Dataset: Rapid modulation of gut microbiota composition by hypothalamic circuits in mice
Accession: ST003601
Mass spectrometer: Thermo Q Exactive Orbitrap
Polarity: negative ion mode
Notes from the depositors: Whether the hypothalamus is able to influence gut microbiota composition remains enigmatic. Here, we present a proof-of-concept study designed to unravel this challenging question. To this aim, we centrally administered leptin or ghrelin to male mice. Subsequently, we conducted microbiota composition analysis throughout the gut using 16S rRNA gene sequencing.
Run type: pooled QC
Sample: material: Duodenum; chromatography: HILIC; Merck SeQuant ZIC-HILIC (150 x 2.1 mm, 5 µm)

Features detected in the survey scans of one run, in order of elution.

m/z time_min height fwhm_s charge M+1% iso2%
366.9848 5.37 9.6e4 72 - - -
150.0019 5.37 4.0e4 59 - - -
158.0581 5.37 2.7e4 78 - - -
706.3139 5.42 6.6e4 36 - - -
163.0623 5.42 6.6e4 13 - - -
94.0121 5.42 2.7e4 19 - - -
514.2528 5.47 3.2e5 13 - - -
145.0154 5.47 2.3e5 16 - - -
91.0277 5.47 1.5e5 56 - - -
183.0051 5.47 7.6e4 16 - - -
514.6011 5.47 5.6e4 23 - - -
71.7951 5.47 2.9e4 33 - - -
90.9854 5.47 2.9e4 59 - - -
515.3192 5.53 1.9e5 26 - - -
514.2335 5.53 1.5e5 13 - - -
91.9906 5.53 1.3e5 42 - - -
514.2222 5.53 8.9e4 29 - - -
496.2709 5.53 2.7e4 26 - - -
82.3787 5.53 2.2e4 26 - - -
128.5745 5.58 3.0e5 33 - - -
182.9983 5.58 2.8e5 75 - - -
183.0010 5.58 8.9e4 32 - - -
128.8252 5.58 7.7e4 29 - - -
271.1277 5.58 6.4e4 29 - - -
357.0798 5.63 4.3e5 13 - - -
90.9808 5.63 1.5e5 13 - - -
514.3473 5.63 1.3e5 26 - - -
173.0828 5.63 3.3e4 52 - - -
79.9565 5.63 3.2e4 39 - - -
79.9551 5.63 2.9e4 36 - - -
182.9244 5.69 5.6e4 46 - - -
245.0780 5.69 4.6e4 36 - - -
112.9827 5.69 4.1e4 19 - - -
164.9951 5.69 3.6e4 150 - - -
188.0362 5.74 1.1e5 16 - - -
183.0052 5.74 1.0e5 55 - - -
172.0275 5.74 9.1e4 39 - - -
217.0836 5.74 5.6e4 23 - - -
704.2975 5.74 3.6e4 19 - - -
155.0474 5.74 2.5e4 32 - - -
473.1450 5.80 5.3e5 13 1 23 -
408.0905 5.80 4.0e5 13 - - -
189.0048 5.80 7.1e4 13 - - -
121.0419 5.80 2.5e4 39 - - -
512.3000 5.85 3.5e5 16 - - -
128.0705 5.85 1.5e5 16 - - -
246.9922 5.85 3.8e4 13 - - -
161.0114 5.85 3.0e4 26 - - -
515.2686 5.91 3.6e5 16 - - -
286.0026 5.91 3.3e5 13 - - -
336.1121 5.91 5.1e4 19 - - -
91.0142 5.91 4.5e4 36 - - -
91.0275 5.96 1.9e5 29 - - -
183.0565 5.96 5.7e4 45 - - -
780.2371 5.96 3.0e4 29 - - -
112.0167 5.96 2.6e4 49 - - -
154.0271 5.96 2.4e4 29 - - -
187.8617 6.01 3.8e5 16 - - -
164.8371 6.01 2.6e5 16 - - -
189.8588 6.01 2.5e5 16 - - -
498.2891 6.01 1.5e5 23 1 25 -
257.8194 6.01 1.0e5 16 - - -
204.0341 6.01 9.3e4 16 - - -
199.8057 6.01 8.7e4 13 - - -
259.0222 6.01 8.5e4 13 - - -
255.8219 6.01 8.1e4 16 - - -
137.0004 6.01 6.7e4 39 - - -
158.0106 6.01 6.5e4 29 - - -
156.0061 6.01 5.7e4 26 - - -
163.9094 6.01 5.4e4 16 - - -
116.9085 6.01 5.3e4 29 - - -
259.8159 6.01 5.2e4 19 - - -
112.9912 6.01 5.1e4 23 - - -
158.8478 6.01 4.8e4 19 - - -
438.9662 6.01 4.3e4 23 - - -
185.0574 6.01 4.2e4 62 - - -
92.9755 6.01 4.2e4 62 - - -
155.8754 6.01 4.0e4 32 - - -
165.9071 6.01 3.8e4 26 - - -
84.9437 6.01 3.8e4 32 - - -
162.0319 6.01 3.6e4 36 - - -
136.8929 6.01 3.6e4 29 - - -
666.1636 6.01 3.1e4 55 - - -
178.0268 6.01 2.9e4 19 - - -
110.0261 6.01 2.9e4 36 - - -
191.8561 6.01 2.9e4 13 - - -
289.0675 6.01 2.8e4 29 - - -
339.2005 6.01 2.7e4 16 - - -
63.9925 6.01 2.7e4 65 - - -
166.8342 6.01 2.5e4 13 - - -
453.2859 6.01 2.4e4 52 - - -
147.0310 6.07 5.0e5 16 - - -
169.0516 6.07 4.9e5 16 - - -
173.0100 6.07 4.2e5 19 1 8 -
231.9319 6.07 3.7e5 32 - - -
182.9828 6.07 3.5e5 68 - - -
175.0257 6.07 3.3e5 19 - - -
66.0097 6.07 3.2e5 49 - - -
136.8644 6.07 3.1e5 65 - - -
129.0207 6.07 2.9e5 19 - - -
